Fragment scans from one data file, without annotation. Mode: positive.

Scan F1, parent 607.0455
(607.045, 282) (591.870, 26) (571.114, 26) (563.392, 26) (550.969, 24) (519.723, 29) (493.979, 35) (487.285, 29) (471.029, 648) (419.267, 25) (399.716, 23) (344.890, 25) (335.013, 999) (334.005, 31) (313.036, 25) (307.196, 24) (297.803, 26) (294.873, 26) (271.932, 25) (244.244, 24) (238.300, 26) (238.297, 24) (238.175, 30) (238.172, 26) (236.166, 24) (231.275, 24) (229.889, 23) (221.949, 27) (214.865, 23) (207.035, 28) (198.998, 546) (197.990, 55) (188.114, 25) (132.981, 24) (128.975, 23) (115.857, 23)

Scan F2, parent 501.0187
(501.018, 999) (470.491, 65) (460.228, 67) (444.363, 65) (441.011, 82) (426.017, 63) (403.858, 66) (381.770, 67) (373.145, 64) (365.003, 807) (350.987, 538) (349.089, 62) (325.886, 62) (290.200, 61) (274.950, 60) (266.934, 65) (235.921, 56) (228.987, 111) (225.000, 58) (216.748, 59) (214.972, 385) (213.964, 87) (212.976, 60) (193.205, 58) (154.132, 60) (145.823, 60) (125.866, 53) (104.976, 57) (103.877, 65) (102.885, 55) (101.026, 55)

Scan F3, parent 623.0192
(623.018, 52) (563.959, 36) (561.091, 31) (516.952, 38) (487.003, 600) (486.048, 35) (485.045, 38) (472.831, 28) (472.715, 31) (472.032, 33) (451.200, 29) (449.933, 30) (392.099, 27) (356.679, 25) (353.712, 31) (350.987, 999) (349.979, 47) (336.799, 34) (336.016, 32) (335.013, 41) (328.039, 27) (327.892, 28) (320.838, 30) (293.874, 35) (287.864, 28) (273.016, 27) (254.311, 29) (254.090, 28) (240.133, 26) (238.065, 41) (228.184, 30) (214.972, 376) (213.964, 117) (198.998, 61) (196.239, 28) (118.919, 30)

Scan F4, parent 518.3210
(518.320, 999) (491.809, 29) (491.237, 32) (464.432, 25) (459.247, 807) (390.357, 26) (377.873, 26) (377.054, 25) (371.731, 29) (340.077, 26) (334.219, 23) (293.718, 24) (281.249, 26) (248.818, 23) (220.097, 22) (201.987, 28) (191.802, 23) (146.982, 37) (146.069, 26) (142.102, 22) (129.069, 22) (126.972, 25) (120.957, 23) (105.111, 33) (104.108, 564) (100.059, 21)

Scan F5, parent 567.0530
(567.052, 999) (559.623, 40) (523.885, 55) (504.304, 44) (491.238, 47) (476.224, 39) (467.754, 45) (464.840, 46) (462.426, 44) (431.036, 629) (420.484, 45) (413.885, 37) (412.680, 38) (390.999, 79) (376.028, 43) (364.824, 45) (335.035, 40) (318.711, 43) (316.373, 45) (295.021, 257) (267.069, 40) (253.980, 44) (197.101, 39) (180.143, 38) (159.005, 165) (158.116, 39) (156.855, 40) (151.175, 38) (146.084, 36) (142.065, 38) (126.076, 34) (114.839, 39) (107.980, 35) (104.947, 38)

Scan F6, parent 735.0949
(735.094, 999) (662.853, 76) (599.078, 395) (585.062, 258) (539.546, 66) (526.476, 67) (501.961, 61) (463.063, 251) (455.501, 65) (452.298, 70) (449.047, 135) (444.223, 70) (442.874, 68) (413.906, 68) (407.025, 60) (404.993, 59) (364.025, 65) (359.107, 64) (352.952, 59) (344.963, 57) (343.746, 75) (324.684, 64) (315.280, 58) (313.031, 141) (309.037, 112) (299.818, 62) (270.294, 59) (267.329, 60) (238.048, 67) (235.124, 57) (196.143, 60) (173.021, 127) (162.821, 60) (159.006, 139) (152.153, 63) (149.125, 74)

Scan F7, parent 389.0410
(389.041, 999) (349.187, 35) (346.070, 32) (323.088, 34) (310.011, 31) (303.333, 26) (279.872, 34) (260.158, 35) (255.952, 29) (252.927, 323) (239.010, 270) (226.283, 29) (221.975, 27) (217.907, 31) (209.173, 32) (199.929, 28) (168.195, 29) (154.902, 30) (148.194, 31) (142.855, 28) (138.144, 29) (133.901, 28) (119.068, 28) (109.130, 31) (109.040, 33) (105.950, 29)

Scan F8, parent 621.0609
(621.060, 999) (581.573, 53) (580.888, 49) (548.226, 43) (485.044, 727) (483.824, 42) (478.261, 49) (471.028, 266) (447.872, 59) (436.192, 43) (349.028, 637) (335.013, 716) (325.299, 44) (314.086, 42) (276.296, 39) (238.126, 74) (237.213, 42) (236.751, 36) (218.859, 40) (216.267, 41) (213.013, 380) (198.998, 689) (197.990, 193) (182.188, 42) (181.048, 39) (177.913, 37) (131.154, 37) (124.910, 37) (111.138, 40) (103.907, 41)

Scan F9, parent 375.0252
(375.025, 999) (355.013, 47) (348.427, 44) (346.747, 47) (338.972, 45) (332.071, 42) (302.696, 41) (293.949, 43) (293.000, 49) (285.889, 43) (284.051, 47) (266.909, 47) (257.999, 44) (256.948, 59) (255.268, 45) (240.039, 272) (239.031, 88) (229.777, 53) (216.117, 44) (204.002, 46) (184.883, 46) (174.134, 44) (153.200, 47) (151.974, 48) (108.144, 42) (102.979, 46)

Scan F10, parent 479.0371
(479.037, 999) (452.800, 185) (401.762, 183) (383.874, 174) (383.794, 166) (362.177, 189) (324.771, 165) (289.979, 181) (262.083, 204) (198.853, 190) (119.091, 179) (114.083, 145) (103.069, 159)

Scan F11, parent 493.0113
(493.011, 677) (462.321, 57) (453.103, 48) (434.220, 48) (430.297, 45) (410.916, 44) (401.348, 48) (399.073, 47) (384.421, 53) (367.028, 51) (356.995, 999) (355.987, 179) (302.794, 44) (296.898, 49) (277.733, 42) (244.748, 45) (236.181, 45) (220.980, 346) (219.972, 76) (189.934, 44) (179.096, 43) (177.967, 46) (170.939, 44) (163.082, 41) (146.863, 39) (140.950, 47) (140.069, 68) (138.112, 45) (130.935, 40) (130.167, 38) (128.933, 42) (124.892, 49) (112.876, 39) (108.911, 40) (101.067, 41)

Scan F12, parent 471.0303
(471.029, 664) (336.017, 44) (335.013, 999) (334.005, 50) (198.998, 704) (197.990, 95)

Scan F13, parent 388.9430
(388.943, 527) (379.816, 60) (364.254, 58) (323.685, 58) (318.766, 66) (312.133, 64) (293.711, 57) (293.706, 66) (276.117, 53) (274.742, 61) (269.778, 61) (257.282, 56) (256.323, 61) (252.927, 999) (251.919, 268) (240.780, 56) (239.009, 77) (229.743, 57) (210.000, 57) (185.223, 68) (171.899, 61) (160.196, 51) (159.108, 53) (145.063, 62) (132.884, 54) (130.121, 61) (127.869, 50) (107.081, 51) (102.090, 68)

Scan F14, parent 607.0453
(607.044, 654) (472.032, 27) (471.028, 745) (470.021, 50) (336.016, 26) (335.013, 999) (334.005, 61) (198.998, 479) (197.990, 170)

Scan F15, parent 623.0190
(623.019, 999) (610.255, 39) (599.260, 45) (581.987, 39) (568.407, 43) (541.765, 34) (539.195, 46) (488.006, 43) (487.003, 714) (486.048, 49) (460.421, 36) (456.070, 37) (445.496, 36) (418.876, 35) (402.107, 44) (386.973, 36) (358.854, 38) (355.388, 40) (355.038, 38) (351.990, 61) (350.987, 844) (348.354, 40) (335.661, 39) (300.835, 44) (298.875, 36) (238.182, 55) (238.178, 54) (229.171, 36) (214.972, 197) (213.964, 64) (197.826, 46) (184.073, 80) (157.892, 38) (145.095, 36) (130.039, 37)

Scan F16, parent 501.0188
(501.018, 999) (423.487, 42) (396.971, 35) (396.873, 36) (391.687, 34) (382.925, 38) (376.257, 37) (365.002, 836) (350.987, 494) (348.031, 34) (328.242, 33) (308.738, 42) (268.072, 36) (264.939, 36) (260.197, 40) (228.987, 166) (216.073, 39) (214.971, 276) (213.964, 61) (208.908, 41) (194.179, 41) (185.085, 36) (174.979, 42) (166.202, 32) (164.124, 35) (163.799, 38) (135.862, 36) (135.097, 33) (125.972, 37)

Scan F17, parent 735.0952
(735.094, 999) (707.600, 69) (637.469, 69) (612.904, 69) (609.097, 62) (607.818, 73) (604.649, 61) (603.037, 71) (599.078, 272) (589.538, 70) (585.064, 108) (513.458, 62) (504.901, 72) (481.000, 70) (464.066, 62) (463.063, 586) (457.019, 60) (449.047, 305) (427.782, 70) (418.006, 62) (340.808, 67) (327.047, 136) (313.031, 379) (297.012, 66) (295.021, 362) (292.710, 61) (265.299, 68) (224.789, 60) (219.905, 62) (202.099, 62) (177.016, 91) (173.021, 97) (159.005, 399) (143.878, 70) (117.122, 61) (117.079, 62)

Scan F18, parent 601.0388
(601.037, 999) (597.215, 148) (539.175, 125) (505.334, 119) (491.189, 160) (484.666, 130) (482.285, 143) (475.252, 120) (465.021, 173) (464.909, 165) (464.065, 502) (464.013, 205) (451.225, 130) (450.050, 173) (396.726, 117) (392.973, 125) (380.919, 118) (374.087, 122) (371.368, 130) (371.191, 125) (350.036, 121) (345.322, 136) (329.005, 218) (328.050, 163) (314.034, 201) (310.994, 153) (305.978, 129) (295.762, 121) (288.941, 125) (251.734, 117) (251.223, 125) (235.946, 143) (181.800, 135) (173.021, 147) (160.009, 138) (159.005, 223)

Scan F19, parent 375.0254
(375.025, 999) (371.773, 60) (330.050, 50) (329.930, 62) (292.924, 46) (286.802, 69) (243.024, 51) (240.039, 232) (239.031, 604) (214.149, 53) (207.779, 47) (199.900, 50) (177.114, 50) (160.147, 45) (159.006, 90) (132.077, 46) (130.169, 48) (129.012, 48) (121.151, 47) (120.851, 51) (116.113, 51) (110.891, 46) (104.927, 59) (100.051, 47)

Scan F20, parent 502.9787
(502.976, 489) (481.895, 57) (464.323, 50) (405.316, 44) (367.000, 56) (366.961, 999) (351.990, 49) (340.935, 48) (319.243, 45) (285.881, 44) (279.899, 48) (242.768, 51) (230.945, 338) (201.232, 44) (184.118, 43) (176.873, 48) (173.021, 60) (172.038, 42) (169.995, 48) (169.003, 41) (168.179, 46) (164.042, 44) (141.121, 36) (139.114, 40) (136.109, 49) (131.008, 42) (130.121, 45) (125.978, 46) (121.147, 45)

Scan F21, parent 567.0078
(503.286, 31) (479.816, 32) (432.039, 56) (431.036, 999) (425.758, 30) (410.781, 32) (376.765, 33) (375.888, 32) (371.361, 35) (370.943, 32) (359.026, 29) (343.009, 29) (328.988, 30) (316.710, 33) (306.103, 28) (295.021, 315) (278.261, 30) (233.076, 31) (227.128, 31) (212.925, 30) (198.066, 36) (191.788, 33) (163.814, 29) (159.005, 157) (138.122, 28) (132.073, 34) (120.127, 29)

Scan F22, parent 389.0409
(389.040, 999) (347.134, 41) (327.896, 43) (318.869, 42) (306.802, 42) (292.064, 38) (287.099, 40) (284.925, 37) (269.259, 46) (253.025, 40) (252.927, 229) (239.009, 307) (236.945, 41) (231.168, 40) (219.280, 44) (163.942, 40) (156.854, 41) (137.971, 41) (131.914, 43) (120.036, 44)

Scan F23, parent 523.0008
(523.000, 529) (505.563, 465) (482.482, 503) (386.984, 999) (358.651, 433) (340.389, 514) (303.094, 421) (298.124, 488) (288.723, 398) (275.083, 395) (256.882, 411) (248.973, 427) (236.953, 625) (222.773, 371) (220.201, 399) (218.019, 500) (173.856, 401) (148.087, 363) (138.973, 403)

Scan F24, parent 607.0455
(607.045, 999) (570.638, 89) (546.680, 81) (501.996, 65) (491.250, 94) (474.460, 59) (471.029, 672) (434.668, 64) (428.004, 65) (353.867, 71) (347.175, 67) (335.013, 510) (317.063, 61) (314.868, 61) (253.048, 58) (209.185, 53) (198.998, 133) (192.895, 53) (186.168, 52) (181.974, 58) (180.111, 63) (169.178, 53) (169.067, 57) (168.177, 53) (162.944, 50) (153.156, 53) (141.915, 50) (141.122, 59) (137.981, 53) (133.853, 57) (125.070, 73) (121.999, 49) (120.950, 64) (114.919, 56)

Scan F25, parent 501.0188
(501.018, 999) (488.155, 32) (472.830, 26) (447.256, 30) (445.805, 27) (432.695, 26) (428.721, 30) (368.323, 27) (365.003, 729) (363.995, 40) (350.987, 457) (342.268, 30) (339.708, 28) (324.781, 26) (291.073, 25) (255.106, 27) (248.226, 25) (228.987, 111) (214.972, 144) (213.014, 36) (201.931, 25) (193.015, 25) (185.042, 24) (177.988, 26) (176.916, 28) (145.988, 25) (136.998, 24) (136.884, 27) (132.830, 24) (131.110, 25) (123.947, 27) (116.853, 27) (114.880, 26)

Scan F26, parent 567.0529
(567.053, 999) (552.847, 56) (552.582, 67) (528.587, 67) (526.855, 58) (474.109, 57) (461.239, 56) (431.036, 600) (429.665, 51) (418.998, 58) (417.240, 59) (396.453, 76) (395.740, 60) (316.365, 57) (295.020, 110) (280.136, 61) (241.190, 51) (240.753, 56) (216.900, 63) (211.136, 54) (162.885, 51) (133.083, 55)

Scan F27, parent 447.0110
(447.010, 226) (442.995, 72) (442.089, 63) (437.188, 63) (425.034, 72) (312.023, 152) (311.015, 67) (310.995, 999) (310.044, 133) (310.040, 116) (296.024, 108) (276.953, 57) (244.956, 66) (237.902, 65) (230.884, 64) (217.805, 56) (213.934, 66) (194.893, 58) (181.966, 62) (178.867, 60) (176.008, 580) (174.979, 369) (174.029, 92) (173.021, 104) (159.005, 445) (154.193, 57) (130.147, 55) (128.917, 54) (117.989, 58) (113.051, 58) (109.864, 63)

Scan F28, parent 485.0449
(485.044, 999) (481.209, 31) (465.083, 32) (438.371, 29) (400.805, 27) (399.384, 32) (373.180, 29) (372.255, 37) (361.745, 28) (350.032, 59) (349.029, 643) (335.913, 26) (335.013, 338) (328.833, 29) (315.848, 34) (312.188, 29) (311.867, 27) (292.936, 30) (282.292, 32) (266.028, 30) (262.285, 32) (222.239, 30) (217.901, 32) (213.013, 148) (198.998, 282) (197.990, 36) (182.112, 28) (179.100, 26) (165.895, 32) (155.801, 29) (134.965, 27) (133.100, 32) (121.037, 27) (101.113, 29) (100.866, 26)

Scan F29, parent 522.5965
(522.596, 999) (517.021, 72) (487.121, 96) (445.509, 66) (436.781, 66) (430.480, 62) (394.732, 58) (368.379, 61) (359.322, 62) (356.137, 63) (289.697, 56) (278.065, 62) (266.321, 65) (249.081, 68) (236.953, 64) (234.998, 54) (230.229, 57) (212.106, 57) (182.938, 67) (177.146, 56) (170.203, 56) (169.986, 112) (138.149, 80)

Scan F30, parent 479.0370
(479.036, 999) (470.981, 219) (454.830, 219) (442.650, 244) (411.438, 242) (405.431, 197) (380.906, 206) (372.934, 205) (328.050, 243) (307.365, 234) (294.207, 220) (287.745, 228) (275.785, 188) (266.063, 197) (244.221, 198) (236.114, 193) (227.831, 207) (225.101, 206) (223.806, 192) (212.978, 253) (208.141, 210) (201.902, 190) (198.203, 174) (193.226, 189) (191.106, 197) (190.998, 194) (187.841, 211) (185.023, 218) (176.857, 196) (168.083, 215) (144.977, 181) (140.903, 199) (127.051, 183)

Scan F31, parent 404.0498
(404.050, 528) (362.378, 39) (336.769, 37) (331.196, 39) (330.912, 42) (307.857, 34) (276.030, 39) (270.845, 40) (268.034, 999) (267.894, 47) (267.026, 210) (264.841, 37) (260.329, 39) (249.291, 40) (225.990, 37) (171.020, 43) (165.066, 35) (161.077, 37) (159.005, 175) (132.019, 93) (102.875, 45)

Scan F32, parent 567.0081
(553.315, 59) (541.075, 65) (540.464, 67) (465.667, 64) (432.039, 109) (431.036, 999) (418.714, 62) (390.999, 74) (371.988, 74) (328.306, 69) (309.072, 59) (309.068, 63) (295.855, 62) (295.021, 290) (293.030, 64) (253.174, 61) (250.196, 59) (228.768, 65) (228.230, 60) (223.273, 64) (202.151, 57) (196.827, 63) (186.153, 54) (179.174, 62) (162.948, 68) (161.197, 60) (159.006, 127) (153.862, 65) (137.128, 57) (136.168, 54) (127.140, 60) (126.858, 53) (119.867, 55) (116.919, 57) (108.861, 52) (102.003, 56)

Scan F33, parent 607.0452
(607.045, 999) (603.101, 41) (581.807, 42) (574.171, 42) (566.453, 47) (555.548, 46) (542.627, 40) (471.029, 723) (470.021, 53) (444.834, 45) (335.013, 354) (330.247, 35) (328.353, 49) (327.818, 37) (310.059, 36) (289.972, 39) (269.121, 36) (198.998, 265) (197.990, 77) (168.974, 37) (156.932, 40) (153.930, 34) (152.035, 37) (142.150, 39) (131.019, 35) (117.025, 36) (113.008, 30) (112.068, 35) (111.089, 38)

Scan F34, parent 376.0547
(376.055, 678) (373.151, 61) (338.757, 62) (299.724, 66) (299.216, 65) (283.264, 55) (276.290, 61) (259.818, 61) (240.039, 999) (239.031, 134) (214.125, 61) (159.006, 87) (119.969, 61) (116.842, 55) (115.967, 55) (107.012, 49) (104.072, 50)

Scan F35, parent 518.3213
(518.320, 999) (497.136, 19) (491.200, 21) (490.091, 19) (476.660, 21) (460.251, 93) (459.247, 573) (449.854, 19) (397.463, 19) (397.079, 20) (389.702, 18) (382.174, 20) (347.774, 19) (338.776, 18) (313.273, 29) (252.805, 24) (237.935, 15) (186.815, 22) (172.917, 15) (141.079, 21) (136.939, 19) (132.889, 18) (120.946, 18) (120.866, 16) (114.030, 16) (113.981, 16) (109.964, 19) (106.991, 17) (104.108, 475) (101.121, 20)

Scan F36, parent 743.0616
(743.060, 999) (711.860, 69) (639.807, 68) (607.045, 433) (606.037, 62) (599.123, 68) (501.325, 57) (498.477, 63) (488.317, 65) (471.029, 350) (462.852, 70) (455.758, 58) (453.035, 59) (452.726, 65) (447.115, 59) (446.199, 55) (423.073, 60) (392.651, 58) (363.914, 54) (362.867, 55) (354.270, 61) (350.034, 63) (335.013, 379) (321.026, 56) (285.039, 59) (262.961, 53) (261.734, 55) (247.820, 59) (219.928, 54) (208.883, 56) (199.223, 56) (198.998, 81) (197.237, 64) (152.165, 60) (146.072, 53) (114.911, 66)

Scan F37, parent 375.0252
(375.025, 999) (330.816, 31) (293.023, 36) (264.830, 39) (240.296, 38) (240.039, 131) (239.031, 48) (238.951, 34) (236.953, 32) (236.244, 34) (222.997, 34) (194.052, 26) (184.892, 28) (183.053, 26) (177.098, 28) (162.940, 30) (151.999, 30) (141.873, 38) (136.009, 29) (102.978, 30)

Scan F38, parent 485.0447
(485.045, 43) (381.261, 33) (367.871, 29) (350.032, 37) (349.029, 319) (335.013, 130) (312.362, 34) (284.785, 31) (279.311, 27) (227.926, 30) (216.955, 36) (214.026, 30) (213.013, 501) (212.006, 60) (198.998, 999) (197.990, 34) (194.246, 30) (151.817, 30) (140.069, 56) (121.992, 25)

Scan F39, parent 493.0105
(493.010, 999) (484.188, 59) (474.253, 66) (472.823, 58) (444.945, 62) (430.090, 63) (389.479, 58) (356.995, 440) (350.292, 67) (346.072, 61) (315.953, 63) (302.271, 57) (282.279, 54) (277.907, 56) (257.952, 56) (247.254, 57) (235.904, 57) (220.979, 94) (219.971, 59) (210.107, 57) (191.870, 58) (176.818, 56) (175.817, 53) (146.042, 52) (132.126, 59) (109.062, 54)

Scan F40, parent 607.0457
(607.045, 501) (489.026, 22) (472.032, 66) (471.029, 781) (470.020, 58) (336.016, 65) (335.013, 999) (334.005, 27) (198.998, 593) (197.990, 135) (159.005, 25)

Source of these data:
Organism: Bathymodiolus puteoserpentis
Method: AP-MALDI imaging, DHB matrix, positive mode
Data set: MetaboLights MTBLS805 - GNPS Spatial metabolomics of in situ, host-microbe interactions (On-tissue MALDI imaging MS/MS assay)
Keywords: GNPS Metabolomics MetaboLights
